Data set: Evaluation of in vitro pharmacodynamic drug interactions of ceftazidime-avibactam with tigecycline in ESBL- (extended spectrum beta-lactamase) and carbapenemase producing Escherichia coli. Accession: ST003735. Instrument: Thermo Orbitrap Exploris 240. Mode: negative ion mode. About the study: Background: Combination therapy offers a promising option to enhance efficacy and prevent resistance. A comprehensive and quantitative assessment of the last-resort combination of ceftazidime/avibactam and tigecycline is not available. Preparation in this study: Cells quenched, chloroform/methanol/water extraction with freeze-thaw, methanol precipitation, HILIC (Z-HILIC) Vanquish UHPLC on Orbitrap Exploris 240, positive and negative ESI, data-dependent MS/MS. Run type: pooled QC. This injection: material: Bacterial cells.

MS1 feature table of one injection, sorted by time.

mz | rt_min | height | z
155.8743 | 6.57 | 1.1e5 | -
156.9912 | 6.58 | 4.8e5 | -
156.9910 | 6.60 | 5.5e5 | -
179.0382 | 6.61 | 9.9e4 | -
121.0886 | 6.62 | 3.4e5 | -
167.8369 | 6.62 | 8.3e4 | -
137.1046 | 6.64 | 5.2e5 | -
136.8633 | 6.65 | 6.1e5 | -
179.0382 | 6.65 | 1.0e5 | -
73.0296 | 6.66 | 5.4e5 | -
106.0412 | 6.66 | 2.7e5 | -
171.8344 | 6.67 | 4.5e5 | -
170.8361 | 6.67 | 1.9e5 | -
121.0886 | 6.68 | 7.3e5 | -
121.0886 | 6.73 | 1.8e6 | -
89.0245 | 6.74 | 9.9e5 | -
116.0718 | 6.74 | 6.0e5 | -
288.1930 | 6.74 | 3.4e5 | 1
264.1485 | 6.75 | 1.8e5 | 1
61.0182 | 6.76 | 2.0e6 | -
291.1676 | 6.76 | 1.1e5 | 1
61.0181 | 6.78 | 2.1e6 | -
146.9661 | 6.78 | 1.1e6 | -
137.1046 | 6.78 | 4.1e5 | -
116.0718 | 6.79 | 1.6e6 | -
106.0412 | 6.79 | 1.9e5 | -
171.8344 | 6.80 | 3.0e5 | -
146.9661 | 6.81 | 1.2e6 | -
136.8633 | 6.81 | 6.3e5 | -
73.0295 | 6.83 | 6.9e5 | -
213.1246 | 6.84 | 3.3e5 | 1
134.8947 | 6.85 | 7.4e5 | -
203.0917 | 6.87 | 2.9e5 | -
60.0181 | 6.88 | 9.9e4 | -
136.8633 | 6.89 | 6.2e5 | -
356.1720 | 6.89 | 1.2e5 | -
256.9525 | 6.91 | 1.0e5 | -
134.8950 | 6.92 | 8.2e5 | -
120.0853 | 6.92 | 4.8e5 | -
61.0181 | 6.93 | 1.9e6 | -
73.0296 | 6.93 | 7.2e5 | -
219.0656 | 6.93 | 1.4e5 | -
254.9555 | 6.93 | 1.0e5 | -
179.0472 | 6.93 | 9.3e4 | -
134.8948 | 6.94 | 9.7e5 | -
116.9287 | 6.97 | 1.3e5 | -
135.8949 | 6.97 | 1.0e5 | -
136.8918 | 6.98 | 2.8e5 | -
194.9060 | 6.98 | 1.8e5 | -
167.8368 | 6.99 | 1.7e5 | -
60.0180 | 6.99 | 1.1e5 | -
106.0412 | 7.00 | 2.5e5 | -
65.0146 | 7.00 | 1.7e5 | -
171.0664 | 7.01 | 1.3e6 | 1
167.8369 | 7.01 | 4.9e5 | -
169.8337 | 7.01 | 4.0e5 | -
209.9491 | 7.01 | 1.7e5 | 1
171.8320 | 7.01 | 1.5e5 | -
103.0402 | 7.01 | 1.1e5 | -
136.8633 | 7.02 | 6.5e5 | -
208.9347 | 7.02 | 2.7e5 | -
286.9121 | 7.02 | 1.6e5 | -
210.9318 | 7.02 | 1.1e5 | -
172.9580 | 7.03 | 9.5e4 | -
141.0170 | 7.04 | 1.8e6 | -
60.0174 | 7.04 | 9.3e4 | -
153.8688 | 7.04 | 8.5e4 | -
136.8634 | 7.07 | 7.2e5 | -
142.9754 | 7.07 | 8.7e4 | -
127.0014 | 7.08 | 2.5e5 | -
156.9911 | 7.09 | 7.0e5 | -
187.0101 | 7.09 | 8.8e4 | -
141.0171 | 7.10 | 2.2e6 | -
89.0246 | 7.10 | 7.5e5 | -
73.0296 | 7.10 | 5.7e5 | -
61.0182 | 7.11 | 2.0e6 | -
182.9217 | 7.11 | 1.4e5 | -
179.0383 | 7.11 | 1.2e5 | -
136.8633 | 7.13 | 7.3e5 | -
61.0182 | 7.14 | 2.0e6 | -
173.8314 | 7.14 | 6.1e5 | -
200.8505 | 7.14 | 8.4e4 | -
73.0296 | 7.16 | 4.9e5 | -
254.9368 | 7.17 | 1.1e6 | 1
146.9661 | 7.17 | 7.0e5 | -
247.9230 | 7.17 | 5.8e5 | 1
258.9326 | 7.17 | 2.0e5 | -
163.9085 | 7.17 | 2.0e5 | -
201.0761 | 7.17 | 1.8e5 | -
236.9714 | 7.17 | 1.7e5 | -
179.0383 | 7.17 | 1.1e5 | -
192.8809 | 7.17 | 1.1e5 | -
217.0032 | 7.18 | 1.0e6 | -
252.9398 | 7.18 | 8.8e5 | -
123.9022 | 7.18 | 7.5e5 | -
249.9200 | 7.18 | 7.5e5 | 1
173.8314 | 7.18 | 6.2e5 | -
242.9666 | 7.18 | 4.5e5 | 1
199.8513 | 7.18 | 2.7e5 | -
118.0696 | 7.18 | 1.5e5 | -
196.0593 | 7.18 | 1.1e5 | -
89.0245 | 7.19 | 8.2e5 | -
203.0232 | 7.19 | 2.0e5 | -
253.9159 | 7.19 | 1.5e5 | 1
194.8778 | 7.19 | 1.5e5 | -
232.9756 | 7.19 | 1.2e5 | -
198.8534 | 7.20 | 1.1e5 | -
114.0562 | 7.22 | 2.2e6 | -
61.0182 | 7.22 | 2.1e6 | -
231.9787 | 7.22 | 1.4e5 | -
197.8524 | 7.23 | 1.7e6 | 1
201.0257 | 7.23 | 1.5e6 | 1
195.8554 | 7.23 | 1.3e6 | -
156.9911 | 7.23 | 8.4e5 | 1
240.9698 | 7.23 | 8.3e5 | 1
234.9760 | 7.23 | 4.4e5 | -
201.8484 | 7.23 | 2.6e5 | -
235.9738 | 7.23 | 1.6e5 | -
277.1195 | 7.23 | 8.8e4 | -
125.8992 | 7.25 | 2.2e5 | -
365.8958 | 7.26 | 2.4e5 | -
299.8662 | 7.26 | 1.3e5 | -
136.8633 | 7.27 | 1.2e6 | -
158.9892 | 7.27 | 8.7e4 | -
61.0181 | 7.28 | 2.1e6 | -
123.9022 | 7.28 | 8.7e5 | -
193.8157 | 7.28 | 5.8e5 | -
187.8611 | 7.28 | 2.5e5 | -
127.8975 | 7.28 | 1.3e5 | -
163.9085 | 7.28 | 1.1e5 | -
153.8688 | 7.29 | 1.4e6 | -
201.8022 | 7.29 | 1.0e6 | -
155.8658 | 7.29 | 8.3e5 | -
125.9005 | 7.29 | 3.2e5 | -
157.8629 | 7.29 | 1.9e5 | -
202.0264 | 7.29 | 1.7e5 | -
189.8583 | 7.29 | 1.6e5 | -
218.9222 | 7.29 | 1.3e5 | -
154.8690 | 7.29 | 1.3e5 | -
166.8334 | 7.29 | 1.1e5 | -
203.7992 | 7.29 | 9.1e4 | -
229.0831 | 7.30 | 4.8e5 | -
73.0296 | 7.30 | 4.4e5 | -
172.8254 | 7.30 | 1.9e5 | -
297.8691 | 7.30 | 1.4e5 | -
216.9252 | 7.30 | 1.4e5 | -
186.8643 | 7.30 | 8.9e4 | -
255.8222 | 7.31 | 2.0e6 | -
257.8193 | 7.31 | 2.0e6 | -
155.9113 | 7.31 | 1.8e6 | 1
167.8369 | 7.31 | 6.7e5 | 1
259.8163 | 7.31 | 5.7e5 | -
178.8232 | 7.31 | 4.1e5 | -
261.8924 | 7.31 | 3.4e5 | -
172.8262 | 7.31 | 3.0e5 | -
329.1528 | 7.31 | 2.9e5 | 1
138.8603 | 7.31 | 2.6e5 | -
367.8929 | 7.31 | 2.2e5 | -
172.8620 | 7.31 | 2.0e5 | -
263.8895 | 7.31 | 1.9e5 | -
171.0664 | 7.31 | 1.9e5 | -
294.1794 | 7.31 | 1.8e5 | -
119.9471 | 7.31 | 1.7e5 | -
193.8542 | 7.31 | 1.6e5 | -
258.8192 | 7.31 | 1.3e5 | -
256.8221 | 7.31 | 1.2e5 | -
387.0516 | 7.31 | 1.1e5 | -
177.8255 | 7.31 | 9.5e4 | -
204.0878 | 7.31 | 9.5e4 | -
261.8134 | 7.31 | 8.7e4 | -
134.8948 | 7.32 | 2.1e6 | -
165.8375 | 7.32 | 1.9e6 | -
161.8425 | 7.32 | 1.2e6 | -
175.8284 | 7.32 | 1.0e6 | -
136.8918 | 7.32 | 6.2e5 | -
209.9492 | 7.32 | 5.4e5 | 1
189.8616 | 7.32 | 4.6e5 | -
194.9060 | 7.32 | 3.4e5 | -
219.8455 | 7.32 | 2.6e5 | -
221.8425 | 7.32 | 1.3e5 | -
212.9957 | 7.32 | 1.3e5 | -
179.9557 | 7.32 | 1.1e5 | -
253.8269 | 7.32 | 1.1e5 | -
300.7491 | 7.32 | 9.4e4 | -
178.8266 | 7.32 | 9.3e4 | -
116.9287 | 7.32 | 9.1e4 | -
213.8799 | 7.32 | 8.4e4 | -
166.8352 | 7.33 | 1.8e6 | -
182.9302 | 7.33 | 1.5e6 | 1
134.8663 | 7.33 | 1.3e6 | -
159.8454 | 7.33 | 1.0e6 | 1
167.8346 | 7.33 | 5.7e5 | -
94.9252 | 7.33 | 5.7e5 | -
265.0378 | 7.33 | 2.4e5 | -
135.8949 | 7.33 | 2.0e5 | -
214.9928 | 7.33 | 1.2e5 | -
207.9789 | 7.33 | 1.1e5 | -
157.0872 | 7.33 | 1.1e5 | -
180.8597 | 7.33 | 9.3e4 | -
155.9113 | 7.34 | 2.2e6 | 1
128.8923 | 7.34 | 1.4e6 | 1
92.9281 | 7.34 | 8.3e5 | -
159.9057 | 7.34 | 3.9e5 | -
300.9681 | 7.34 | 2.9e5 | -
440.9926 | 7.34 | 9.6e4 | -
172.7993 | 7.34 | 9.5e4 | -
119.0729 | 7.35 | 1.3e6 | -
131.8902 | 7.35 | 1.8e5 | -
203.1039 | 7.35 | 9.9e4 | -
173.8313 | 7.36 | 1.9e6 | -
168.9143 | 7.36 | 1.3e5 | -
128.8923 | 7.37 | 1.4e6 | 1
132.8865 | 7.37 | 5.0e5 | 1
158.9393 | 7.38 | 1.2e5 | -
257.1144 | 7.39 | 2.5e5 | -
169.8338 | 7.40 | 2.4e5 | -
146.8669 | 7.44 | 1.4e5 | -
144.8699 | 7.44 | 1.1e5 | -
206.0493 | 7.44 | 8.5e4 | -
329.9228 | 7.45 | 2.8e5 | -
128.0354 | 7.47 | 4.2e5 | -
275.9354 | 7.47 | 1.3e5 | -
96.9697 | 7.47 | 1.1e5 | -
166.8357 | 7.48 | 1.1e6 | -
330.9191 | 7.48 | 1.1e6 | 1
312.9085 | 7.48 | 8.2e5 | -
278.9750 | 7.48 | 3.2e5 | -
199.9540 | 7.48 | 1.6e5 | -
277.9778 | 7.48 | 1.5e5 | -
222.9909 | 7.48 | 1.5e5 | -
174.9643 | 7.48 | 1.3e5 | -
265.0377 | 7.48 | 1.2e5 | -
299.9718 | 7.48 | 1.0e5 | -
200.9513 | 7.48 | 9.7e4 | -
216.9650 | 7.48 | 8.7e4 | -
60.0173 | 7.49 | 1.7e6 | -
198.9545 | 7.49 | 1.5e6 | -
92.9281 | 7.49 | 1.4e6 | -
94.9252 | 7.49 | 1.0e6 | -
276.9780 | 7.49 | 8.6e5 | -
89.0245 | 7.49 | 8.3e5 | -
258.9211 | 7.49 | 6.7e5 | -
252.9417 | 7.49 | 5.3e5 | -
280.0096 | 7.49 | 4.6e5 | 1
314.9055 | 7.49 | 3.6e5 | -
220.9711 | 7.49 | 2.7e5 | -
215.0329 | 7.49 | 2.6e5 | -
259.9208 | 7.49 | 1.4e5 | -
251.9453 | 7.49 | 1.3e5 | -
217.0300 | 7.49 | 1.2e5 | -
253.9418 | 7.49 | 1.1e5 | -
236.1055 | 7.49 | 9.4e4 | -
180.0668 | 7.50 | 9.4e5 | -
136.8634 | 7.50 | 8.6e5 | -
250.9817 | 7.50 | 7.3e5 | -
275.9817 | 7.50 | 2.1e5 | -
241.0307 | 7.50 | 2.1e5 | -
196.9944 | 7.50 | 1.9e5 | -
317.9527 | 7.50 | 1.8e5 | -
319.0079 | 7.50 | 1.5e5 | -
277.9314 | 7.50 | 1.2e5 | 1
328.1687 | 7.50 | 1.1e5 | -
175.0013 | 7.50 | 1.0e5 | -
328.9591 | 7.50 | 1.0e5 | -
306.0767 | 7.50 | 9.0e4 | -
243.0276 | 7.50 | 8.5e4 | -
222.0636 | 7.52 | 7.5e5 | -
313.9601 | 7.52 | 5.0e5 | -
224.0606 | 7.52 | 2.8e5 | -
173.0043 | 7.52 | 2.7e5 | -
316.9549 | 7.52 | 2.3e5 | -
300.0409 | 7.52 | 1.5e5 | -
241.0014 | 7.52 | 1.3e5 | -
203.1039 | 7.52 | 1.2e5 | -
197.0569 | 7.52 | 1.1e5 | -
89.0245 | 7.53 | 1.0e6 | -
117.0195 | 7.53 | 8.0e5 | -
185.0836 | 7.53 | 5.1e5 | -
315.9566 | 7.53 | 3.6e5 | -
321.9509 | 7.53 | 3.2e5 | -
314.9580 | 7.53 | 3.0e5 | -
319.9541 | 7.53 | 2.5e5 | -
244.0455 | 7.53 | 2.4e5 | -
323.9484 | 7.53 | 1.8e5 | -
368.0383 | 7.53 | 1.3e5 | -
431.1271 | 7.53 | 9.7e4 | -
246.0426 | 7.53 | 8.7e4 | -
173.8314 | 7.54 | 1.0e6 | -
133.0522 | 7.54 | 7.3e5 | -
260.0194 | 7.54 | 2.9e5 | -
199.0458 | 7.54 | 2.7e5 | -
234.9312 | 7.54 | 1.9e5 | -
169.0604 | 7.54 | 1.7e5 | -
181.0701 | 7.54 | 1.2e5 | -
72.9432 | 7.54 | 1.1e5 | -
262.0165 | 7.54 | 9.3e4 | -
231.0720 | 7.55 | 1.2e5 | -
186.0913 | 7.55 | 1.1e5 | -
280.9379 | 7.55 | 9.3e4 | -
229.0831 | 7.56 | 1.3e6 | 1
185.0570 | 7.56 | 2.2e5 | -
268.9015 | 7.56 | 1.2e5 | -
284.0039 | 7.56 | 9.7e4 | -
112.9994 | 7.56 | 9.5e4 | -
434.8931 | 7.56 | 9.0e4 | -
117.0195 | 7.57 | 9.7e5 | -
172.9580 | 7.57 | 7.6e5 | -
197.9581 | 7.57 | 3.5e5 | -
252.9787 | 7.57 | 2.9e5 | -
154.9476 | 7.57 | 2.4e5 | -
96.9222 | 7.57 | 1.7e5 | -
217.0199 | 7.57 | 1.6e5 | -
145.0508 | 7.57 | 1.1e5 | -
222.9681 | 7.57 | 1.1e5 | -
131.0352 | 7.58 | 1.2e5 | -
70.9461 | 7.58 | 1.1e5 | -
232.9248 | 7.59 | 4.2e5 | -
257.9249 | 7.59 | 1.8e5 | -
380.9058 | 7.59 | 1.2e5 | 1
250.9453 | 7.59 | 1.2e5 | -
302.9281 | 7.59 | 9.6e4 | -
276.9317 | 7.60 | 5.4e5 | -
311.9122 | 7.60 | 2.3e5 | -
313.9085 | 7.60 | 2.0e5 | -
336.8987 | 7.60 | 1.9e5 | -
60.0173 | 7.61 | 1.7e6 | -
89.0245 | 7.61 | 1.3e6 | -
83.0252 | 7.61 | 6.2e5 | -
75.0088 | 7.61 | 3.9e5 | -
154.9339 | 7.61 | 1.4e5 | -
130.8894 | 7.62 | 1.4e6 | -
286.9121 | 7.62 | 5.4e5 | -
156.0435 | 7.62 | 4.7e5 | -
152.9368 | 7.62 | 1.9e5 | -
210.9318 | 7.63 | 1.0e6 | -
224.0405 | 7.63 | 4.4e5 | -
209.9343 | 7.63 | 2.7e5 | 1
288.9091 | 7.63 | 2.4e5 | -
223.0441 | 7.63 | 1.2e5 | -
173.8314 | 7.64 | 1.5e6 | -
166.8353 | 7.64 | 1.2e6 | -
172.8424 | 7.64 | 1.3e5 | -
302.0178 | 7.64 | 1.1e5 | -
134.8948 | 7.65 | 1.6e6 | -
170.0920 | 7.65 | 5.2e5 | -
158.8469 | 7.65 | 5.1e5 | -
249.1265 | 7.65 | 1.8e5 | -
125.8992 | 7.65 | 1.1e5 | -
60.0173 | 7.66 | 2.2e6 | 1
155.0020 | 7.66 | 2.3e5 | -
146.0461 | 7.66 | 1.6e5 | -
198.8086 | 7.66 | 1.3e5 | -
253.8270 | 7.66 | 1.2e5 | -
172.7995 | 7.66 | 8.5e4 | -
156.0435 | 7.67 | 1.5e6 | 1
201.0257 | 7.67 | 7.7e5 | -
217.0032 | 7.67 | 4.5e5 | 1
156.9911 | 7.67 | 2.7e5 | -
265.0751 | 7.67 | 2.5e5 | 1
203.0232 | 7.67 | 1.2e5 | -
256.8221 | 7.67 | 9.3e4 | -
173.8314 | 7.68 | 1.6e6 | 1
259.8163 | 7.68 | 6.3e5 | -
169.8340 | 7.68 | 3.3e5 | -
240.9697 | 7.68 | 2.5e5 | -
170.8381 | 7.68 | 2.3e5 | -
180.0879 | 7.68 | 1.8e5 | -
261.8925 | 7.68 | 1.7e5 | -
189.8614 | 7.68 | 1.6e5 | -
225.7960 | 7.68 | 1.4e5 | -
500.6576 | 7.68 | 1.1e5 | 1
299.8662 | 7.68 | 8.6e4 | -
172.8624 | 7.68 | 8.3e4 | -
170.8042 | 7.68 | 8.3e4 | -
255.8223 | 7.69 | 1.8e6 | -
209.9492 | 7.69 | 1.7e6 | 1
257.8193 | 7.69 | 1.6e6 | -
136.8634 | 7.69 | 9.9e5 | -
166.8368 | 7.69 | 8.1e5 | -
219.8455 | 7.69 | 3.0e5 | -
223.7986 | 7.69 | 2.7e5 | -
221.8007 | 7.69 | 2.0e5 | -
221.8426 | 7.69 | 1.9e5 | -
263.8895 | 7.69 | 1.2e5 | -
258.8190 | 7.69 | 1.1e5 | -
194.9060 | 7.70 | 3.2e5 | -
125.9006 | 7.70 | 2.1e5 | -
234.9759 | 7.70 | 1.9e5 | -
242.9666 | 7.70 | 1.2e5 | -
179.9557 | 7.70 | 1.0e5 | -
171.8309 | 7.70 | 1.0e5 | -
235.9738 | 7.70 | 8.6e4 | -
61.0182 | 7.71 | 1.7e6 | -
141.0171 | 7.71 | 9.4e5 | 1
159.9057 | 7.71 | 5.4e5 | 1
168.8393 | 7.71 | 3.1e5 | -
158.9092 | 7.71 | 2.4e5 | -
186.9249 | 7.71 | 1.9e5 | -
174.8396 | 7.71 | 1.6e5 | -
172.8424 | 7.71 | 1.3e5 | -
